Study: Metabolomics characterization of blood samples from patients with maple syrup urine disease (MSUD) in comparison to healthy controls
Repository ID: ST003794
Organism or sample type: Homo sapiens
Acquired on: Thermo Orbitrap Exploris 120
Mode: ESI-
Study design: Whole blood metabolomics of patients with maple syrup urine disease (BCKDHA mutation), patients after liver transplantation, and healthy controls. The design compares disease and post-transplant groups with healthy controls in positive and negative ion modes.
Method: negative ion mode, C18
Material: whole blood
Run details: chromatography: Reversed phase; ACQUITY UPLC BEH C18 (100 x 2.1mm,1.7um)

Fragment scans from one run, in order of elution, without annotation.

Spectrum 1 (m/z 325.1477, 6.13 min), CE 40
30-100%: 261.1846 183.0116 92.9271 | 10-30%: 303.0946 213.8756 184.0177 155.9880 | 0-10%: 197.9942 182.9778 170.0020 94.9232 93.0327 80.0866

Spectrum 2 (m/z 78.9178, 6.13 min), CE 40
30-100%: 78.9178 | 0-10%: 78.9586

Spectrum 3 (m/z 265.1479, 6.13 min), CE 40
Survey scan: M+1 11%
30-100%: 265.1480 96.9590 | 10-30%: 92.9271 | 0-10%: 150.8849 96.9375 78.9579

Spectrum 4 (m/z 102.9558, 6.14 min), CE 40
30-100%: 63.9030 63.1215

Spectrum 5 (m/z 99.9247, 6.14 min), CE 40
30-100%: 99.9247 | 0-10%: 81.8747

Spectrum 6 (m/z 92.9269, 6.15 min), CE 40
30-100%: 92.9270

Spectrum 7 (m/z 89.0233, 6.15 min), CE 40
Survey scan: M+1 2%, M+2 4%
30-100%: 89.0233 | 0-10%: 87.0074 71.0127 62.7699

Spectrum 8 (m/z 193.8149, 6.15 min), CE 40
30-100%: 160.8413 | 10-30%: 158.8459 | 0-10%: 193.8150

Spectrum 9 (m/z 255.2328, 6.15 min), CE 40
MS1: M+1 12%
30-100%: 255.2328 | 0-10%: 219.8435 211.9214 138.9194

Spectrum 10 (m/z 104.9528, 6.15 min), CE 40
30-100%: 55.0024

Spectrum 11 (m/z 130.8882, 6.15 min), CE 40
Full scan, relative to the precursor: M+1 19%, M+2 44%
30-100%: 130.8884 115.9198 | 10-30%: 100.9325 61.9873 | 0-10%: 113.9247

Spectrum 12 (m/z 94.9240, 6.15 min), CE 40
30-100%: 94.9240 | 0-10%: 78.9582

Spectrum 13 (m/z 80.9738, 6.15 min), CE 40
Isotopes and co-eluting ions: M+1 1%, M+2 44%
30-100%: 80.9157

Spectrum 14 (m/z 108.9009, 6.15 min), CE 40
30-100%: 108.9013 | 10-30%: 91.3599 81.8173

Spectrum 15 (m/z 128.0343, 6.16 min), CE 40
30-100%: 128.0345 61.9873 | 10-30%: 118.5136 118.2551 | 0-10%: 63.6479

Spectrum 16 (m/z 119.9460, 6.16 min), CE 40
30-100%: 61.9873 | 0-10%: 119.9461

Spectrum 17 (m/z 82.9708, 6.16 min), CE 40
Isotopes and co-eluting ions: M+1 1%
30-100%: 71.1482 55.0858

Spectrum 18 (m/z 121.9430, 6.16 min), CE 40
30-100%: 61.9872 | 0-10%: 121.9433 63.9911

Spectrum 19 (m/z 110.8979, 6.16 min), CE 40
30-100%: 110.8981 68.9946

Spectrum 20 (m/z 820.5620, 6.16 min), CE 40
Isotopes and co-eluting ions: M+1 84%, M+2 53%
30-100%: 770.5698 281.2483 61.9872 | 10-30%: 771.5643 282.2517 | 0-10%: 78.9576

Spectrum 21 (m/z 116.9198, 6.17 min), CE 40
30-100%: 99.9247 | 10-30%: 100.9246 | 0-10%: 101.9230

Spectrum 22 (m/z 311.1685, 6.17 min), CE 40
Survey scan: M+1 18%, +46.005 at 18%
30-100%: 311.1706 183.0115 | 0-10%: 303.0920 197.0302 185.0185 184.0195 155.9887 119.9470 106.0641 94.9249 92.9274 62.0899 61.9870

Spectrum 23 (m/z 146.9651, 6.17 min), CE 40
30-100%: 61.9873

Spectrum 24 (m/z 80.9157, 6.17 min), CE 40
30-100%: 80.9158 | 0-10%: 80.9375 80.0664

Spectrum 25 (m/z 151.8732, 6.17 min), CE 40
30-100%: 151.8736 94.9240 92.9271 | 0-10%: 118.8988 110.9244

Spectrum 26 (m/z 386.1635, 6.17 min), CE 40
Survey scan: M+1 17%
30-100%: 197.0271 183.0110 | 10-30%: 184.0200 164.8350 92.9276 63.0245 | 0-10%: 113.0376

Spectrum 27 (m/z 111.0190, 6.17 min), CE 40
30-100%: 111.0190 68.9948

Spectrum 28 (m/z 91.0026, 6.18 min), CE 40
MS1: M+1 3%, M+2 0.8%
30-100%: 63.3070 61.3424 56.6106

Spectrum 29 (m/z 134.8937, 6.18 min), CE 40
30-100%: 134.8937 | 0-10%: 99.9247 61.9872

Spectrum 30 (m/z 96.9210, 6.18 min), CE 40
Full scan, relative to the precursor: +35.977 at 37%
30-100%: 96.9210 78.9578

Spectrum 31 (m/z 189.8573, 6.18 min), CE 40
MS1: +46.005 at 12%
30-100%: 143.8645 | 10-30%: 189.8577 161.8750 145.8622 61.9872 | 0-10%: 143.9047

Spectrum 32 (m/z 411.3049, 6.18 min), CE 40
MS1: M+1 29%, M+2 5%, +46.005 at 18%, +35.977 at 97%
30-100%: 411.3052 | 0-10%: 406.7432 367.3080 353.1812 348.2956 347.2902 346.2841 303.1275 303.0461 212.7880 104.0988

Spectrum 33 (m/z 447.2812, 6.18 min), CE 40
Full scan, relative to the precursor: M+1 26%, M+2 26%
30-100%: 447.2867 411.3066 94.9248 | 10-30%: 114.0085

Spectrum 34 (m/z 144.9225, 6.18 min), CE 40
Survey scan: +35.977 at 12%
30-100%: 61.9873

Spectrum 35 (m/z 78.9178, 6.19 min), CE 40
30-100%: 78.9178 | 0-10%: 78.9576 78.9392

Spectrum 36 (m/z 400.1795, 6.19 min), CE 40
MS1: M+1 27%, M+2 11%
30-100%: 183.0116 | 10-30%: 325.1480 311.1336 283.1037 239.0727 225.0605 197.0274 194.0809 184.0170 170.0042 61.9873 | 0-10%: 255.0671 216.2188 211.0459 92.9270 80.0721

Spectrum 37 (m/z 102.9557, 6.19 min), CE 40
30-100%: 95.8655 75.4921 74.9607 51.8467

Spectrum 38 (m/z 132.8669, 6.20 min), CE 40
30-100%: 132.8667 115.9197 99.9246 | 10-30%: 116.9196 100.9328 | 0-10%: 97.9304 92.0236

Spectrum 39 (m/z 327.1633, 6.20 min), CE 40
30-100%: 327.1628 | 10-30%: 199.0070 | 0-10%: 303.1159 213.0200 200.0110 185.9994 184.9895 183.1109 94.9233 92.9264

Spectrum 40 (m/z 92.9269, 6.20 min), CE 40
30-100%: 92.9270 | 0-10%: 92.9059

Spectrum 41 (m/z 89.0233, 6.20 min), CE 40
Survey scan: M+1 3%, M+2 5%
30-100%: 89.0233 | 0-10%: 87.0081 80.0769 71.0129

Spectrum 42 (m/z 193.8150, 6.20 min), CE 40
30-100%: 160.8413 | 10-30%: 158.8459 | 0-10%: 193.8150

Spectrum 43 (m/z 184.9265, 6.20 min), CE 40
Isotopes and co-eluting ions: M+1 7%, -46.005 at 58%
30-100%: 184.9263 61.9873 | 10-30%: 139.8714 | 0-10%: 125.0967

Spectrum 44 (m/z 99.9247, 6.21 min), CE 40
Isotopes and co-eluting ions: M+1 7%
30-100%: 99.9247

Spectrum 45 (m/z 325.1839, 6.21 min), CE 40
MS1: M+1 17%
30-100%: 325.1865 183.0113 | 10-30%: 199.0076 | 0-10%: 261.1837 216.9698 200.0174 197.0281 184.0189 170.0034 94.9240 92.9270

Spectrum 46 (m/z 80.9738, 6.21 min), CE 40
30-100%: 80.9157 | 0-10%: 80.9379

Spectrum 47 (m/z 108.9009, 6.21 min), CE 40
30-100%: 108.9013 68.4907

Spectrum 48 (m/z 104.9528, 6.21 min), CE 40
30-100%: 88.4467

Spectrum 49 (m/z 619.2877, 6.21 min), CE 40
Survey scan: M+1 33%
30-100%: 619.2896 152.9948 78.9579 | 10-30%: 315.0464 303.2340 241.0114 223.0007 96.9678 | 0-10%: 467.9311 304.2363 303.1082 184.9271 154.0010 112.9740 59.0123

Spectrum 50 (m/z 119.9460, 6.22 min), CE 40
30-100%: 61.9872 | 0-10%: 119.9460

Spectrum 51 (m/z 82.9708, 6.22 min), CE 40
30-100%: 81.0163 69.0694 69.0207 63.9537 63.9072

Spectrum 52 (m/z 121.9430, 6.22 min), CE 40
30-100%: 61.9873 | 0-10%: 121.9436 63.9920

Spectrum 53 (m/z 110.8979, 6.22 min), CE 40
30-100%: 110.8974 68.9943 | 10-30%: 51.5741

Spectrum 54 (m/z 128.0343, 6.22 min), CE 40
30-100%: 128.0344 61.9872 | 10-30%: 104.9055 88.0390

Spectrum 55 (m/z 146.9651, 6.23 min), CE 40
30-100%: 61.9873

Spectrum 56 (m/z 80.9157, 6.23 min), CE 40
30-100%: 80.9158

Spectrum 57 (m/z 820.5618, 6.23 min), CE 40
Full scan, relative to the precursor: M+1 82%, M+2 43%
30-100%: 770.5709 281.2484 61.9873 | 10-30%: 771.5784 282.2505 | 0-10%: 281.3202 78.9583

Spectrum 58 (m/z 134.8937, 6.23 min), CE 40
30-100%: 134.8937 | 0-10%: 99.9246

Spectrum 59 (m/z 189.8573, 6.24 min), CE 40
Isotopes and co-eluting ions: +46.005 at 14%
30-100%: 143.8645 | 10-30%: 189.8585 161.8742 145.8618 61.9874

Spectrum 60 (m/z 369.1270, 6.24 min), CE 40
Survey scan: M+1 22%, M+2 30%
30-100%: 311.1685 | 10-30%: 312.1709 183.0112 | 0-10%: 303.1030 213.8708 184.0176
